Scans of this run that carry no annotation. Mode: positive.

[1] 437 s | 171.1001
55.0177 15
74.9319 46
83.0834 9
106.9559 37
116.9314 27
120.9517 46
121.0065 78
122.9691 100
134.9423 30
135.0225 16
138.9354 46
138.9588 43
152.9775 86
171.1020 82

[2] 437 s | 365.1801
53.0000 17
111.0406 28
112.0510 16
170.0935 16
183.0978 22
185.1192 10
186.0857 15
200.1040 53
214.1198 13
233.0662 13
243.1218 25
294.9242 14
347.1683 32
365.1794 100

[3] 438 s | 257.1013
88.9543 7
96.9365 8
160.9438 13
188.9133 7
188.9369 12
190.9068 20
192.9414 7
192.9980 11
193.0203 8
195.0325 14
210.9793 11
219.8918 6
229.9800 7
257.0992 100

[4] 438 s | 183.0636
61.0280 38
84.9593 21
88.9537 20
89.9045 19
95.0523 23
102.9718 26
118.9202 25
119.9525 23
123.0820 37
135.0088 29
136.9298 100
138.9147 31
152.9575 23
165.0895 17

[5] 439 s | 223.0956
55.9215 2
130.9702 6
172.9763 7
189.0075 1
190.8470 2
190.9106 4
190.9446 19
190.9911 2
204.9495 5
204.9841 6
205.0127 4
205.0843 11
213.9319 3
223.0934 100

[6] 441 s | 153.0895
60.9874 20
84.9601 30
87.9429 26
88.9528 100
102.9439 85
102.9953 20
104.9594 49
105.0114 18
120.9542 31
121.0050 46
122.9695 37
134.9393 17
135.0217 21
135.9073 21

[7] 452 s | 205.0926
56.9633 16
70.9805 14
71.0480 18
100.9917 12
124.9657 23
130.0464 22
139.0526 22
154.9766 77
161.0647 28
172.9870 25
183.0805 40
187.0032 29
189.0436 36
205.0930 100

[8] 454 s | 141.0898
63.9405 16
68.9807 12
74.9305 13
76.9287 100
76.9970 6
79.0134 29
80.9439 11
81.9970 7
88.9386 20
94.9598 10
96.9269 8
108.9267 12
122.9927 17
141.0922 8

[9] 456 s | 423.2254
67.0160 3
80.0491 3
207.1363 4
278.1124 3
304.9655 2
310.9343 5
321.1221 4
335.8298 2
353.7941 3
365.1477 5
373.8839 2
391.1953 44
392.2007 4
423.2223 100

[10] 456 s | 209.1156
55.9328 24
84.9589 100
109.0303 25
116.9923 34
135.1198 35
149.0452 44
157.8832 58
157.9045 58
162.9690 22
164.9487 40
168.8558 33
172.9314 20
191.8008 30
209.1160 90

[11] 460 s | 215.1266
84.9589 20
96.9246 9
104.9484 9
113.0602 13
133.0029 8
136.9314 100
140.9137 13
161.9372 8
164.9375 6
170.9271 13
178.9801 13
182.9616 10
184.9230 12
215.1272 47

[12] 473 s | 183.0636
56.9342 30
67.0524 22
77.9700 20
84.9622 48
86.9562 18
107.0365 26
108.9624 30
118.9653 22
120.9836 25
122.9865 26
136.9300 100
138.0907 31
151.0249 23
183.0612 37

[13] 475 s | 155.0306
84.9602 6
86.9517 3
90.9037 10
90.9800 3
95.0081 9
109.0227 4
122.9292 16
123.0040 100
124.9647 4
136.9335 4
137.0077 5
146.9735 6
148.0023 3
155.0313 35

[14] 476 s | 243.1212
80.9467 10
139.0611 10
161.0599 6
174.8919 8
178.8846 9
178.9362 12
181.9030 12
192.9415 23
193.0138 13
197.0811 14
202.1575 8
206.9290 7
211.0000 8
243.1210 100

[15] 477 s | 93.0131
57.0171 4
62.9818 4
63.0006 3
75.0034 4
76.9783 5
84.9611 1
90.9970 6
93.0131 100

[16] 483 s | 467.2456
120.0812 3
217.0617 3
245.0960 2
289.1231 3
290.9533 3
363.6741 3
365.1492 2
366.2249 3
384.8267 3
392.3556 2
430.8564 3
435.2212 27
436.2227 2
467.2485 100

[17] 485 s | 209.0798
60.9567 6
74.9287 13
84.9596 52
88.9503 10
98.9887 9
128.9482 7
132.9684 11
138.9346 18
156.9301 19
164.9454 9
174.9277 8
181.9204 14
191.0685 100
194.0243 7

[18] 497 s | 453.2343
142.0620 20
170.0921 24
199.0940 21
214.1180 33
215.0898 22
230.1127 14
258.1425 18
287.1505 14
331.1806 14
361.7619 17
383.8946 20
391.1950 15
435.2190 22
453.2297 100

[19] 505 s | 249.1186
57.0709 15
58.0639 19
80.9467 10
125.0254 10
145.0160 12
152.0599 26
189.0432 34
198.9296 10
205.0869 35
212.9471 8
217.0475 11
227.1025 52
234.0738 17
249.1192 100

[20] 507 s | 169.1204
56.9660 7
75.0017 8
84.9584 9
86.9505 9
90.9486 11
90.9736 7
91.0519 5
118.9215 45
118.9644 5
119.0069 19
133.0262 8
136.9316 100
137.0169 13
169.1193 40

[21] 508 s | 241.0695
99.0427 92
118.9478 100
149.9542 53
159.0678 35
162.9047 31
163.0916 35
172.9341 42
176.9533 52
177.0220 37
180.8821 33
204.9014 34
222.9986 66
223.1164 47
233.0667 62

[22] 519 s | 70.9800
56.9653 6
70.9811 100

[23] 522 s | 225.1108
58.9595 5
84.9589 8
111.0120 9
111.0323 1
120.9983 33
121.0375 2
160.9361 12
166.0665 12
178.9039 13
178.9509 21
192.9404 36
206.8794 14
207.0111 7
225.1115 100

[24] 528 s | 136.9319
66.0267 5
86.9467 15
86.9910 1
102.0062 8
106.9742 8
108.9135 5
113.9895 9
118.9171 8
118.9902 4
119.0079 24
120.9751 5
136.9326 100

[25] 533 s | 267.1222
158.8790 25
172.9314 47
179.0692 49
188.9426 34
193.1209 38
204.8828 43
206.8815 37
212.9463 24
216.9443 42
218.9814 23
222.8593 28
228.9154 38
231.0378 27
267.1221 100

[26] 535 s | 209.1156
84.9600 25
96.9370 36
106.9767 34
129.9576 22
146.9395 23
162.9002 26
162.9882 22
170.9356 18
172.9322 26
172.9615 19
176.9625 40
185.0689 47
191.0457 25
209.1151 100

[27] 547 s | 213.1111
55.9319 26
81.0712 24
84.9594 100
98.1055 23
123.0125 47
149.0279 28
151.9200 35
162.9524 32
168.9256 25
177.0182 19
180.9506 26
181.0818 25
195.0324 56
199.1823 22

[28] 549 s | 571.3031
87.0451 5
158.0886 7
165.1052 7
213.1065 6
214.1157 5
215.0881 5
222.1157 4
227.1310 4
251.0846 3
449.2331 7
493.2616 4
497.2300 18
511.2742 7
553.2861 100

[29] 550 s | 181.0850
56.9634 10
76.9607 7
79.0577 8
84.9599 100
104.9451 15
116.9320 33
116.9783 23
117.9454 8
120.9942 9
121.0071 11
130.9223 12
132.9169 9
134.9433 21
136.0781 6

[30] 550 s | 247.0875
84.9608 52
100.9642 14
128.1426 13
129.0239 68
136.9341 12
170.9323 22
173.0490 52
180.9945 15
182.9374 21
184.8856 19
211.0015 28
211.0239 12
214.9191 26
247.0874 100

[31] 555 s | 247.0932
82.9825 29
84.9596 100
84.9982 27
136.9306 31
148.9667 32
154.8900 25
170.8681 29
170.9281 47
174.9518 25
182.9627 27
187.0705 54
200.9057 38
201.0779 32
211.1493 24

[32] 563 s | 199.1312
71.0492 26
71.0715 2
71.0936 1
84.9605 42
130.9457 7
134.9491 15
137.0355 6
166.9594 13
166.9918 17
181.0554 4
199.1305 100

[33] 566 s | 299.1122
57.0676 7
112.9926 7
127.0346 4
164.9430 5
195.0640 7
213.0721 42
213.1030 14
234.9466 12
239.0443 4
249.9131 11
252.9415 10
253.0481 10
281.0103 7
299.1084 100

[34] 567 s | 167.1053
84.9598 47
86.9406 4
102.9954 6
104.9485 18
108.0463 1
118.0099 18
167.1070 100

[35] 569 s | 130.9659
56.9632 6
84.9600 100
86.9740 2
87.9524 10
102.9699 3
130.9652 21

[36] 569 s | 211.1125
57.0711 91
116.9283 82
116.9915 83
126.9795 47
135.0298 54
137.9256 37
146.9351 43
152.9768 42
167.1012 79
170.9176 95
174.8786 37
178.9505 68
195.0776 100
208.9173 36

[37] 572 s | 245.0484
69.0693 12
70.9600 11
109.1006 25
113.0848 11
141.0354 12
170.9727 19
171.0530 13
177.0768 9
189.0600 41
194.9063 10
209.0196 15
213.0670 10
213.0986 100
245.0486 12

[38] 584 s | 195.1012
84.9602 100
119.0070 11
132.9126 11
133.0099 17
135.0989 10
147.0236 12
148.9568 19
150.9551 15
162.9016 9
162.9564 4
163.0274 3
177.0310 7
177.1466 3

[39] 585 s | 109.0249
76.9292 11
79.0138 20
83.9972 7
92.9869 10
93.0089 1
93.0354 1
99.9611 5
107.0739 4
109.0245 100

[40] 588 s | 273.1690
55.0563 4
56.9633 5
71.0464 3
90.9788 7
110.9755 4
115.0731 6
123.0833 5
149.0986 3
165.0633 6
173.0957 6
183.0706 6
204.9063 6
208.8854 7
273.1668 100

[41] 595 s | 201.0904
80.9997 13
84.9626 16
107.0811 15
111.0120 21
111.0327 3
113.0273 24
118.9197 26
131.0886 2
136.9329 100
138.0708 2
138.9790 12
164.9894 12
172.9900 2

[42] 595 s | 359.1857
58.0649 4
89.0581 5
185.1154 20
188.1015 7
207.0693 3
209.1617 9
239.0925 4
265.0114 5
284.1416 3
306.1457 6
310.9615 5
337.1695 5
337.6703 3
359.1837 100

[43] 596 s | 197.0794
81.0716 50
90.0636 96
99.9748 63
121.0335 100
128.9595 78
136.9339 27
137.1148 54
146.9344 63
146.9602 56
147.0410 89
170.1029 50
174.0811 18
197.0809 88

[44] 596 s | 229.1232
84.9600 52
115.9636 31
132.9004 22
134.9400 80
165.0531 19
178.9788 100
180.9927 46
193.1877 10
199.0632 33
199.0836 10
210.9633 56
223.1507 24
229.1202 88

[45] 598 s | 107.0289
74.9312 34
74.9628 1
74.9746 1
75.0760 2
77.0196 27
79.0550 14
79.0873 1
84.9607 5
89.0174 2
89.0611 19
97.9581 28
107.0298 100

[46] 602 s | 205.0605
58.9584 11
84.9597 60
114.9892 8
118.9209 6
122.9711 9
124.9656 17
142.9776 7
154.9755 100
157.0033 12
168.9921 21
172.9397 10
172.9862 36
186.9930 9
188.9748 16

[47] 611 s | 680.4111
636.8986 8
654.6605 7
655.9839 6
662.3502 6
669.8083 7
671.8653 6
673.2347 7
676.0155 6
677.3175 7
677.6873 7
678.3866 6
678.6929 11
678.7866 9
680.4061 100

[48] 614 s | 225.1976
68.9823 56
84.9616 100
86.9515 65
100.1099 30
109.0643 32
122.0708 34
133.1025 36
144.9353 27
152.1280 48
155.1214 56
162.9351 47
166.1331 27
204.9045 24
206.8991 31

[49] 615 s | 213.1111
84.9594 75
93.0698 55
95.0098 23
130.0017 36
133.0235 29
134.9455 45
155.0826 26
164.9767 24
167.0362 30
177.0316 40
180.9575 99
181.9774 40
182.9433 26
213.1128 100

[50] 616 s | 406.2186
177.0813 1
292.9803 1
350.1402 1
406.2203 100

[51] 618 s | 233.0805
69.0690 19
84.9566 20
105.0142 21
142.9791 18
154.9996 28
155.0365 17
156.9467 47
170.9594 26
182.9735 18
196.8563 46
200.9991 17
201.0930 9
214.9350 25
233.0809 100

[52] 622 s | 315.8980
83.0485 2
267.1580 2
283.9676 3
283.9962 1
284.0849 1
284.1546 2
297.1333 2
310.2201 1
314.1498 1
315.8979 100

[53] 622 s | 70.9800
53.0396 7
70.9812 100

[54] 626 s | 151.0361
73.0029 12
75.0029 7
79.0515 8
81.0717 8
84.9605 14
86.9555 15
86.9650 14
88.9627 8
88.9983 12
103.0149 100
118.9672 7
119.0089 39
122.9506 6
133.0238 42

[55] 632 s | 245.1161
81.0017 37
84.9599 100
100.1142 36
148.9592 30
157.0533 15
180.9311 13
195.0695 42
201.0206 18
201.0818 16
209.0544 22
209.1597 12
226.9096 16
227.0366 30
227.0880 21

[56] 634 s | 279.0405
84.9607 65
107.0849 18
131.0734 29
169.0727 19
170.9308 78
172.8575 15
198.9052 13
200.9009 30
200.9474 18
211.0839 26
214.9186 17
242.9694 21
264.9595 13
279.0432 100

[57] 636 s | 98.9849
62.0279 2
70.9438 8
70.9793 39
71.0107 1
80.9719 7
80.9816 5
89.9791 11
98.9845 100

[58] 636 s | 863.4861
649.4291 1
736.8176 5
779.9913 5
787.5574 1
796.7814 5
835.7385 4
845.2684 2
854.1649 5
860.2577 1
860.8888 1
861.2901 5
861.3987 1
861.6929 5
863.4835 100

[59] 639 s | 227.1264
57.0710 44
84.9600 62
111.0476 46
130.9431 35
136.9313 25
154.9613 36
165.0736 31
176.9893 22
191.0411 37
194.9354 24
194.9651 32
195.0939 100
195.2001 21
209.1161 28

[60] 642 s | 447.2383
146.1910 1
194.1180 2
350.6816 1
351.1268 4
383.2397 2
393.7136 5
415.8579 1
423.8315 1
428.8592 2
431.2563 1
439.2454 2
444.4632 3
444.9600 1
447.2364 100

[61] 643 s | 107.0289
59.0060 5
74.9308 19
75.0029 5
77.0164 18
79.0003 2
89.0152 4
93.0125 5
105.0235 1
107.0296 100

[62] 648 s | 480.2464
56.9627 11
149.0208 8
155.0692 12
210.1159 9
233.0689 20
277.0982 9
278.1073 8
303.1135 15
339.1627 13
392.1877 18
392.6860 10
414.1989 23
458.2325 32
480.2474 100

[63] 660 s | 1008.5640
245.1867 3
623.4846 6
817.3526 7
886.9837 7
955.1423 2
994.3406 7
1004.1688 4
1004.2727 7
1004.3644 2
1005.8222 14
1006.0932 4
1006.9261 4
1007.0501 3
1008.5648 100

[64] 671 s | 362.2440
55.0525 15
107.0317 15
131.0582 25
240.1553 49
334.2262 20
334.7274 21
343.2338 22
343.3116 23
343.7333 24
352.2401 62
352.2639 25
352.7414 24
360.1890 15
362.2432 100

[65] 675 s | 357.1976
89.0592 31
108.0337 22
131.0620 100
133.0833 21
134.0906 13
146.0196 17
152.0631 76
174.0710 17
183.0783 30
196.0845 14
233.0720 12
240.1079 15
284.1405 13
328.1623 17

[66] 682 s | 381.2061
89.0580 45
101.0170 49
107.0087 41
111.0430 71
154.0753 71
175.0547 100
177.1100 38
195.0614 45
219.0838 54
244.1091 56
264.1153 48
280.8783 40
330.2498 39
381.2060 61

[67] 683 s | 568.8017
80.0576 10
91.0510 5
133.0902 8
167.1052 5
184.1400 5
217.1631 7
233.0714 9
233.1277 6
234.0705 5
391.4411 5
392.1826 8
469.2534 5
546.2791 11
568.8005 100

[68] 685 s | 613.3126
93.0635 1
581.5735 1
590.3081 23
590.8103 8
591.3059 1
608.9380 3
609.4827 1
613.3117 100

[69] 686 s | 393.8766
89.0598 11
131.0698 1
133.0883 4
233.0685 4
240.1129 2
259.0883 1
262.1292 1
278.0956 1
284.1397 2
306.1469 2
320.8232 2
364.8537 1
379.1988 5
393.8765 100

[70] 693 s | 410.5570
210.1160 100
276.1529 69
408.7485 27

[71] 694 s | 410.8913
67.0150 7
73.0275 14
89.0592 25
111.0425 73
131.0107 10
131.0284 12
131.0706 8
133.0553 25
133.0827 15
177.0824 30
195.0623 14
196.0585 7
311.1766 8
410.8889 100

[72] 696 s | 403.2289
89.0590 31
177.1113 61
188.1024 14
190.1182 36
199.1224 21
221.1075 15
221.1434 35
243.1521 67
265.1680 100
276.1521 21
287.1784 28
309.1897 21
339.1941 25
350.0373 17

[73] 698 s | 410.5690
80.0531 69
89.0619 75
124.0810 53
177.1122 100
188.1012 58
210.1165 92
223.1549 49
243.1457 73
245.1391 53
254.1493 50
257.8192 85
298.2903 46
301.8526 61
377.2034 77

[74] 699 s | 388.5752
73.0271 9
102.0665 9
124.0800 16
133.0905 40
134.0900 14
155.0946 45
168.1052 28
177.1134 93
199.1253 79
221.1394 87
243.1503 100
265.1665 19
353.2084 21
356.9002 13

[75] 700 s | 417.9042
89.0595 1
133.0854 1
177.1120 1
235.1234 1
265.1364 1
265.1656 1
309.1954 1
338.8594 1
417.9051 100

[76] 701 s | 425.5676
74.0684 15
75.0265 11
89.0582 25
111.0434 100
133.0585 18
133.0874 22
134.0881 10
144.0785 25
166.0928 9
175.0534 11
177.0816 11
219.0850 13
220.0598 15
409.8810 16

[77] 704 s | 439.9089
90.0666 1
199.1108 1
362.6727 1
433.9131 1
434.2278 1
439.9086 100

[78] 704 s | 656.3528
101.0590 1
105.0699 1
541.9459 1
626.3907 1
626.8868 2
634.3392 1
647.3793 1
656.3516 100

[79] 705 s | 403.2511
89.0589 6
102.0673 1
155.1043 2
199.1267 2
221.1387 12
243.1522 5
265.1684 3
287.1813 2
294.8490 2
353.2198 3
367.8863 1
373.8911 1
399.2587 1
403.2504 100

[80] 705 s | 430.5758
89.0589 13
133.0851 66
177.1126 57
219.1104 23
221.1366 32
243.1552 68
277.8166 100
322.1968 53
333.9192 15
397.2477 16
398.9227 20
402.3406 36
425.2506 93
425.2890 12

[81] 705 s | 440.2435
89.0597 10
111.0436 13
117.0931 4
131.0702 2
133.0850 3
155.0720 4
175.0561 5
176.0824 2
195.0595 6
219.0833 3
221.1105 3
232.1263 3
288.8991 3
440.2421 100

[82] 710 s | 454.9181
73.0659 2
89.0609 3
109.0015 2
111.0431 6
144.0753 1
155.0663 3
166.0896 2
195.0586 3
199.0927 3
219.0785 2
317.1390 2
324.1738 1
439.9095 2
454.9185 100

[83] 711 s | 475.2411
189.0450 26
216.0620 7
233.0709 40
277.0971 19
321.1240 9
347.1461 5
430.8883 6
445.2295 58
445.8953 10
454.9113 12
455.2535 8
459.9051 100
460.2357 56
460.2962 9

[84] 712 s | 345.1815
58.0422 36
67.0149 36
131.0539 69
133.0856 46
144.0701 61
171.0822 56
174.0664 35
175.0518 55
182.0620 48
189.0460 35
219.0898 50
233.0679 62
262.1256 100
328.1626 52

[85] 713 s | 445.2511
89.0595 2
131.0581 1
131.0687 1
175.0848 2
177.1170 1
221.1376 2
262.1309 1
263.8068 2
411.8179 1
425.2522 1
431.2380 2
439.9295 1
440.2578 2
445.2515 100

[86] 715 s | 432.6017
89.0603 34
117.0905 26
133.0862 42
177.1146 54
179.1271 13
199.1259 42
221.1383 100
243.1537 83
244.1558 42
262.0843 15
265.1639 17
375.7318 23
415.2524 21
418.2665 18

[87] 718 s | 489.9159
421.1716 1
445.2356 3
468.2484 2
468.7136 2
469.2405 1
474.2477 2
474.5791 12
474.9145 12
475.2604 5
477.0100 1
477.2375 1
478.2036 1
480.8052 1
489.9175 100

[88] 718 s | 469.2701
73.0639 1
89.0594 1
133.0835 2
155.0670 1
199.1290 2
210.1174 2
232.1317 2
257.8086 1
265.1270 1
265.1688 1
301.8470 1
345.8737 1
463.4622 1
469.2746 100

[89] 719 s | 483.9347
142.0475 1
221.1141 1
435.7364 1
467.9166 1
469.2481 1
477.2581 1
483.9357 100

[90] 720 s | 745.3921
83.0512 1
277.0990 1
648.3732 1
652.3845 1
722.3847 15
722.4799 1
722.8851 7
723.3874 1
723.8832 1
735.8884 1
736.3727 1
742.5492 2
745.3911 100

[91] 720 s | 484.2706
87.0423 1
89.0603 6
111.0399 2
131.0702 1
133.0888 3
155.0669 3
155.0827 3
166.0892 2
200.0950 2
221.1383 1
439.9005 3
454.9081 3
469.2558 2
484.2699 100

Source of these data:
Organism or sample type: Mus musculus
Mass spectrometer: 6545 Q-TOF LC/MS
Health: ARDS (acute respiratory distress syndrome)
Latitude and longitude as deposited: 40.00 N, 83.02 W
Material: bronchoalveolar lavage fluid
Extract: chloroform-methanol-water (1:3:1)
Treatment: IL-4 engineered extracellular vesicles
Data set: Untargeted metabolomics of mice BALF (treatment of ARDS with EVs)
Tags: BALF, Mouse, ARDS, Lung inflammation, Extracellular vesicles
MassIVE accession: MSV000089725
